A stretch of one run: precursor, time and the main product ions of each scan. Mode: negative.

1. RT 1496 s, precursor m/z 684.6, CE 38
648.6, 1000
616.5, 738
548.7, 701
637.7, 609
558.6, 321
638.7, 254
557.3, 220
654.6, 220
605.2, 162
547.8, 151
615.8, 150
412.5, 138
546.9, 131
646.4, 129

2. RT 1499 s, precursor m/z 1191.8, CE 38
699.5, 1000
435.3, 668
417.2, 475
835.4, 303
773.5, 158
571.3, 153
700.6, 116
755.6, 72
436.4, 66
491.4, 66
418.3, 38
836.6, 32
774.6, 28
909.5, 28

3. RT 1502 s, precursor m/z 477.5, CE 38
461.4, 1000
341.4, 577
409.0, 527
459.5, 445
351.1, 324
223.1, 167
460.6, 150
281.2, 129
340.7, 126
434.3, 109
435.3, 96
417.1, 95
433.5, 95
409.9, 84

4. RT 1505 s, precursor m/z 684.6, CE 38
648.8, 1000
637.7, 473
616.4, 262
548.6, 198
638.8, 182
648.1, 176
669.7, 131
558.7, 124
640.1, 99
667.5, 94
624.1, 92
401.6, 87
547.8, 80
641.3, 79

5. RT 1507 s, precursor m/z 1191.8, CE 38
699.4, 1000
435.3, 749
417.2, 502
835.4, 310
773.5, 196
571.3, 133
700.6, 87
755.4, 80
491.3, 72
436.3, 45
418.3, 27
909.4, 23
774.6, 23

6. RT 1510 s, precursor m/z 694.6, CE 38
648.6, 1000

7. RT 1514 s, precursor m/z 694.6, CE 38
648.6, 1000

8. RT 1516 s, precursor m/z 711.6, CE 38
411.4, 1000
365.5, 219
412.6, 211
454.4, 167
466.4, 147
383.4, 118
410.4, 86
692.7, 65
467.5, 63
642.7, 52
693.8, 51
384.3, 48
455.3, 47
675.2, 45

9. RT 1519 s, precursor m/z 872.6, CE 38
785.6, 1000
503.4, 241
367.5, 118
784.9, 95
521.4, 64
417.2, 48
281.3, 47
813.7, 40
812.7, 23
786.5, 22

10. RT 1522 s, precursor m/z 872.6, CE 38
785.5, 1000
503.4, 221
367.4, 105
813.7, 56
521.4, 52
281.4, 44
417.2, 38
812.6, 36

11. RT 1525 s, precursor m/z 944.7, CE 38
884.6, 1000

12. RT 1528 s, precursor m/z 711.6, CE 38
411.4, 1000
410.8, 306
575.0, 290
665.6, 278
454.5, 273
365.6, 272
692.9, 217
383.5, 216
466.4, 207
412.5, 198
694.0, 183
690.9, 181
643.2, 138
702.4, 129

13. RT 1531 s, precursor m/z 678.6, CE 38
632.6, 1000
610.6, 106
560.5, 96
635.0, 50
562.7, 37
542.9, 34
542.3, 31
552.6, 25
599.5, 24

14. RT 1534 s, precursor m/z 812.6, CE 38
281.3, 1000
548.5, 345
365.4, 94
530.5, 68
744.7, 56
337.4, 48
309.4, 25

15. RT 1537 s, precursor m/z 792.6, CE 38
742.5, 1000
732.6, 579
724.5, 176
775.0, 83
746.7, 73
656.6, 55
560.8, 54
558.7, 44
676.2, 41
748.2, 34
674.7, 33
735.5, 32
772.2, 32
762.9, 28

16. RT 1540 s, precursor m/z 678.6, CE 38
632.8, 1000
610.7, 97
562.6, 78
542.8, 67
552.5, 47
560.6, 45
599.6, 36
636.0, 30
609.8, 23
542.0, 23
633.8, 23
661.0, 23
659.4, 23

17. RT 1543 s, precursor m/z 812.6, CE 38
281.3, 1000
548.5, 336
744.6, 74
530.6, 63
365.5, 52

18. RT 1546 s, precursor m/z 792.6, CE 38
742.5, 1000
732.6, 492
731.9, 205
723.8, 92
724.8, 89
774.9, 88
558.6, 71
656.6, 68
561.0, 58
676.2, 53
560.3, 53
746.9, 48
773.5, 41
748.7, 36

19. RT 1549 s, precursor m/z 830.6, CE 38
770.5, 1000
281.3, 28

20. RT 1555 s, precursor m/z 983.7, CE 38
281.2, 1000
391.2, 396
925.4, 378
924.3, 291
719.4, 281
915.3, 268
417.2, 243
926.4, 216
389.3, 199
747.6, 180
729.3, 161
973.6, 151
716.5, 122
914.5, 121

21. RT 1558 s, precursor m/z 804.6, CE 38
744.5, 1000

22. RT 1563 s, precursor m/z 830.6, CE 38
770.5, 1000
281.2, 28

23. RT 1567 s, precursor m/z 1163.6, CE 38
983.5, 1000
1001.5, 628
821.4, 267
984.5, 258
839.5, 177
1002.5, 171
822.5, 64
803.5, 41
840.5, 36
909.5, 24

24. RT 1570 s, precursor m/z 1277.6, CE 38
1219.0, 1000
1259.3, 830
764.7, 792
1140.1, 781
1209.8, 751
1161.4, 552
1152.9, 538

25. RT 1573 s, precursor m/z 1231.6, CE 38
1185.5, 1000
1163.5, 671

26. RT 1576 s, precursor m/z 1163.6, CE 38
983.5, 1000
1001.5, 631
984.5, 258
821.5, 247
839.5, 167
1002.6, 166
822.6, 59
803.4, 49
840.5, 36
909.5, 22

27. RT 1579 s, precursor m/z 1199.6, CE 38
1163.5, 1000

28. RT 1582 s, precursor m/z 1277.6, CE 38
1216.8, 1000
1150.6, 969
1267.3, 805
1201.8, 663
1141.1, 601
860.3, 539
1243.4, 532
1096.6, 504
1258.9, 441
1223.9, 423
1218.4, 390

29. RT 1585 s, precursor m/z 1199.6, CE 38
1163.6, 1000

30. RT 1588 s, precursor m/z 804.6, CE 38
744.5, 1000
281.3, 26

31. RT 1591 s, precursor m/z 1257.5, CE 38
1221.4, 1000
1163.5, 109
1199.5, 85
1185.4, 27
1189.0, 23
1198.8, 22

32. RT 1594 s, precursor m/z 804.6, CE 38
744.5, 1000
281.4, 23

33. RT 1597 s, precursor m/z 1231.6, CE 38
1185.5, 1000
1163.6, 663

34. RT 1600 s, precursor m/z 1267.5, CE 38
1216.2, 1000
1007.2, 567
1196.6, 541
1223.6, 487
1082.2, 455
1171.1, 444
1248.2, 443
1246.9, 402
1004.0, 351

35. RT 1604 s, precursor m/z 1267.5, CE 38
1243.6, 1000
1104.7, 802
1198.9, 779
1249.4, 754
1248.3, 619
1195.1, 521
1196.8, 459
1193.5, 442
1035.3, 417

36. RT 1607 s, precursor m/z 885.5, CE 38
839.5, 1000
841.8, 84
816.5, 72
868.3, 50
758.4, 50
825.2, 47
759.6, 46
710.7, 42
749.3, 40
866.5, 36
281.4, 34
850.2, 32
745.1, 31
827.1, 30

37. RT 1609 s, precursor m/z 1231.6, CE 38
1185.5, 1000
1163.6, 725

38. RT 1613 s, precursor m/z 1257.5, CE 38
1223.5, 1000
1221.4, 842
1222.7, 596
1163.7, 161
1201.6, 116
1199.6, 97
1200.6, 75
1185.4, 72
1190.8, 33
1165.4, 27
1187.8, 27
1164.6, 24

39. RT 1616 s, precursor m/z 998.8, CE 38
938.7, 1000

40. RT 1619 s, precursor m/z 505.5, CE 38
487.5, 1000
437.3, 542
461.9, 482
488.4, 342
485.2, 272
486.2, 252
447.1, 231
489.4, 203
465.2, 202
253.2, 182
417.1, 155
459.3, 120
460.9, 117
368.9, 111

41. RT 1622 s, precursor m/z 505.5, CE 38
487.5, 1000
437.1, 529
447.2, 296
461.4, 229
488.9, 224
445.1, 198
399.8, 170
351.4, 162
495.4, 147
433.3, 143
349.5, 131
391.3, 130
377.2, 118
465.2, 117

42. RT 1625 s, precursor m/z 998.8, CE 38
938.7, 1000
938.1, 91

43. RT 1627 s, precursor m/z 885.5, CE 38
839.5, 1000
816.1, 215
817.1, 131
817.8, 110
838.9, 87
824.7, 79
749.3, 75
826.2, 74
758.3, 71
841.1, 69
846.3, 68
297.3, 55
281.3, 55
849.8, 52

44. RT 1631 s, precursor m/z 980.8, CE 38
281.3, 1000
716.5, 246
282.3, 113
698.6, 71
417.2, 60
283.3, 53
717.5, 52
912.1, 42
922.7, 39
744.6, 36
460.3, 34
391.3, 32
335.2, 30
404.4, 30

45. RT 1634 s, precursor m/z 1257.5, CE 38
1221.6, 1000
1163.6, 163
1221.0, 120
1199.5, 81

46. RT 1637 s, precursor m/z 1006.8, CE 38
281.2, 1000
742.5, 557
417.3, 299
724.7, 217
937.8, 209
743.5, 187
938.6, 169
282.3, 142
825.6, 134
725.7, 101
843.2, 95
460.4, 95
890.5, 89
806.7, 83

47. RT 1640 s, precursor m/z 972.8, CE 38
912.6, 1000

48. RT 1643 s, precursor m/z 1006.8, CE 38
281.2, 1000
742.6, 660
417.3, 319
743.5, 302
724.5, 223
282.3, 152
938.3, 94
725.6, 88
825.8, 85
309.2, 75
870.0, 71
939.1, 66
949.1, 64
460.5, 63

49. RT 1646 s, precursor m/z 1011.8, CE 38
417.3, 1000
281.3, 745
729.5, 605
391.2, 481
747.6, 389
965.2, 376
282.3, 241
748.5, 202
952.6, 196
730.5, 188
954.5, 186
773.6, 175
992.9, 135
755.5, 131

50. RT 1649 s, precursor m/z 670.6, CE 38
602.3, 1000
534.3, 761
611.0, 723
650.7, 550
575.0, 440
253.1, 436
655.6, 385
603.0, 381
577.5, 378
589.2, 364
634.1, 361
627.2, 358
544.8, 273
652.4, 271

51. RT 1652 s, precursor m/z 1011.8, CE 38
417.2, 1000
281.3, 691
747.6, 623
729.5, 398
391.4, 387
773.6, 315
282.3, 242
965.1, 237
748.7, 212
952.5, 186
418.2, 166
755.7, 162
730.5, 135
283.3, 134

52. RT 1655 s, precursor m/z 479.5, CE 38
461.4, 1000
342.9, 393
463.4, 387
462.6, 343
410.8, 249
282.4, 221
436.0, 184
451.5, 148
421.3, 127
361.4, 124
435.3, 112
419.3, 112
437.3, 111
351.4, 99

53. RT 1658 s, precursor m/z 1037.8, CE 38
417.3, 1000
773.6, 530
1001.5, 447
755.6, 428
774.6, 245
980.6, 236
418.2, 158
1002.5, 140
969.5, 95
309.4, 91
756.6, 62
900.6, 56
977.4, 56
970.2, 45

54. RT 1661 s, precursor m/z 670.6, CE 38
602.5, 1000
253.4, 604
654.8, 375
624.8, 303
652.3, 302
611.3, 275
544.7, 268
535.0, 240
600.9, 223
650.7, 218
655.4, 191
435.5, 180
588.2, 180
225.2, 174

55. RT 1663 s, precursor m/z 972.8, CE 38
912.8, 1000
912.1, 115

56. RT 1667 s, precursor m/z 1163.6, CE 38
983.5, 1000
1001.5, 648
984.6, 273
821.4, 263
839.5, 177
1002.5, 171
822.5, 64
803.5, 49
840.6, 43
1095.6, 35

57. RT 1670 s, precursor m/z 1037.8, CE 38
417.2, 1000
773.5, 574
755.6, 394
1001.4, 289
774.6, 182
1002.8, 124
756.5, 108
418.4, 101
1002.2, 92
980.7, 70
772.9, 59
435.4, 54
911.1, 39
307.1, 37

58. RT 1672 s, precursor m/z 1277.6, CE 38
1163.4, 1000
1205.9, 872

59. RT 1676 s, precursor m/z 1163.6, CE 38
983.5, 1000
1001.5, 632
984.6, 254
821.5, 237
839.5, 163
1002.6, 158
822.5, 61
803.4, 52
840.6, 45
1095.4, 26

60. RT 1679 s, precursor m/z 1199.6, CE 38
1163.5, 1000

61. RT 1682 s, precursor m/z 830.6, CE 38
770.5, 1000
769.9, 92
281.2, 34

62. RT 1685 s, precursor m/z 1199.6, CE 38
1163.6, 1000

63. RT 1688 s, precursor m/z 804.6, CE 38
744.5, 1000
281.3, 22

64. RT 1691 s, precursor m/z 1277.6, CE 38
1259.6, 1000
1114.7, 957
1219.0, 752
1013.9, 737
1177.2, 654
901.8, 509

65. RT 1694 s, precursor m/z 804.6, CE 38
744.5, 1000
281.4, 24

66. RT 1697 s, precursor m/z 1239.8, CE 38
591.3, 1000
727.4, 319
363.2, 303
592.4, 167
381.2, 166
647.4, 95
1203.6, 52
728.5, 48
1011.6, 42
364.2, 24

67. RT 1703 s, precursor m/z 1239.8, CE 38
591.3, 1000
727.4, 307
363.2, 252
381.2, 144
592.4, 137
647.4, 73
728.4, 30
1203.6, 24
648.5, 21
1011.5, 21

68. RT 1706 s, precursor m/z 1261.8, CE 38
749.4, 1000
1051.6, 134
539.3, 64
1223.4, 58
1033.4, 47
363.2, 38
1225.5, 26
1011.6, 22

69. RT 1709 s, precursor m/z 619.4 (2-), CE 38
227.2, 1000
1011.5, 520
514.5, 446
363.2, 280
1012.6, 153
228.2, 72
550.7, 56
801.3, 48
364.3, 32
482.7, 31
647.5, 23
409.5, 22

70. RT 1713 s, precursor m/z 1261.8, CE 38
749.4, 1000
1051.6, 150
1033.6, 61
1223.4, 53
539.2, 48
1225.4, 32
363.3, 26
1011.7, 22
783.4, 22

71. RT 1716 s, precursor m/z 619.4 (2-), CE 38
227.2, 1000
1011.5, 527
514.6, 389
363.2, 303
1012.7, 205
228.2, 90
550.8, 62
801.4, 55
482.6, 38
409.4, 33
364.2, 31
575.5, 22

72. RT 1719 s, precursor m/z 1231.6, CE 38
1185.5, 1000
1163.5, 614

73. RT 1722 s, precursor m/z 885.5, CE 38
423.6, 1000
839.5, 913
281.2, 442
824.8, 150
875.9, 118
620.7, 117
847.4, 116
866.8, 107
868.3, 104
848.5, 100
865.3, 97
424.6, 96
818.4, 89
579.4, 72

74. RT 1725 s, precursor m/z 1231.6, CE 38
1185.5, 1000
1163.6, 689
1184.9, 78

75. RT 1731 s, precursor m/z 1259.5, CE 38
1223.4, 1000
1221.4, 566
1222.5, 426
1163.5, 126
1201.6, 121
1165.7, 50
1200.5, 45
1185.7, 33
1164.5, 31
1224.1, 21

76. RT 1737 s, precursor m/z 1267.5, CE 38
1199.1, 1000
1056.9, 906
617.4, 876
1181.9, 726
835.5, 665

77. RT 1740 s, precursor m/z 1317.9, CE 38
643.4, 1000
617.4, 789
1201.5, 431
1163.6, 390
389.3, 351
671.4, 275
753.4, 273
1199.2, 248
407.3, 225
589.4, 220
1281.5, 201
1199.8, 197
779.6, 153
1063.6, 97

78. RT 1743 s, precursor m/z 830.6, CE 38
770.5, 1000
281.3, 28
771.5, 23

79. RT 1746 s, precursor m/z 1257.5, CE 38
1221.6, 1000
1221.0, 153
1199.6, 119
1163.5, 98
1185.6, 37

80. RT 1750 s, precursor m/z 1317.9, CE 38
643.5, 1000
617.5, 892
389.3, 465
671.4, 348
753.4, 322
407.2, 261
1199.4, 224
1201.6, 224
779.5, 217
1281.3, 185
589.4, 156
1163.6, 149
807.5, 100
699.6, 84

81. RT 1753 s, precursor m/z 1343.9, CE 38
643.5, 1000
779.3, 265
389.3, 195
407.3, 145
671.4, 84
699.4, 77
1089.7, 58
615.5, 54
777.6, 49
803.6, 37
1325.7, 35
776.6, 31
802.5, 28
801.5, 20

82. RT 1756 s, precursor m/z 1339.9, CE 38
801.4, 1000
775.5, 883
802.5, 315
747.4, 266
776.4, 245
829.5, 226
1103.6, 160
830.6, 99
389.2, 92
1129.9, 81
565.3, 79
1085.6, 78
1104.6, 77
748.4, 63

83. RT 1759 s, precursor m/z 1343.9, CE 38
643.4, 1000
779.6, 295
389.3, 208
407.3, 115
699.4, 101
671.5, 59
615.5, 43
1089.7, 41
803.6, 30
778.7, 24
777.5, 23
776.4, 23
751.4, 21

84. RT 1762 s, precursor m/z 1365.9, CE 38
801.4, 1000
1129.6, 130
829.6, 58
802.5, 55
565.3, 54
773.4, 53
1111.6, 49
389.2, 26
1089.6, 23

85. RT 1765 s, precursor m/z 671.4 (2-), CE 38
253.2, 1000
1089.6, 404
553.5, 386
389.2, 260
1090.7, 182
254.2, 93
281.3, 69
225.3, 42
390.3, 31
435.2, 30
853.4, 28
699.5, 23
854.5, 21
1061.5, 21

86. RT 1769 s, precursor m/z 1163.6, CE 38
983.5, 1000
1001.5, 604
821.4, 263
984.6, 255
1002.5, 202
839.5, 173
822.5, 65
840.6, 41
803.4, 39

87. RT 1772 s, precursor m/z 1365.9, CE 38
801.4, 1000
1129.6, 151
829.5, 79
773.5, 54
565.3, 54
1111.6, 49
802.4, 36
1089.5, 26
389.2, 25
835.4, 21

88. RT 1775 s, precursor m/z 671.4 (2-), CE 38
253.2, 1000
1089.6, 429
553.5, 329
389.3, 290
1090.6, 177
254.3, 101
281.3, 79
853.5, 36
1061.6, 33
435.4, 32
225.2, 30
539.5, 28
1117.4, 25
390.3, 24

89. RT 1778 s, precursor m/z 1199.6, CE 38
1163.6, 1000

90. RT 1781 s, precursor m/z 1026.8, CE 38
966.7, 1000

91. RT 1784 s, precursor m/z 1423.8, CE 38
1365.8, 1000
801.6, 48
859.4, 26

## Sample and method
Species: Homo sapiens
Mass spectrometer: Thermo LTQ XL
Study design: Lipidomics of phospholipids co-purified with the human LAT1-4F2hc amino acid transporter complex expressed in HEK cells. Untreated complex is compared with a progressively delipidated complex to tell which lipids bind most tightly.
Preparation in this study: Purified complex in detergent, buffer-exchanged into ammonium acetate; lipids extracted and reconstituted in acetonitrile/water and isopropanol with ammonium formate; reversed-phase C18 LC-MS/MS on a Thermo LTQ XL.
Sample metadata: material: LAT1-4F2hc complex purified from HEK cells; method: reversed phase C18, LC-MS/MS, Thermo LTQ XL; genotype: wild type; treatment: untreated
Dataset: LAT1-4F2hc Lipidomics
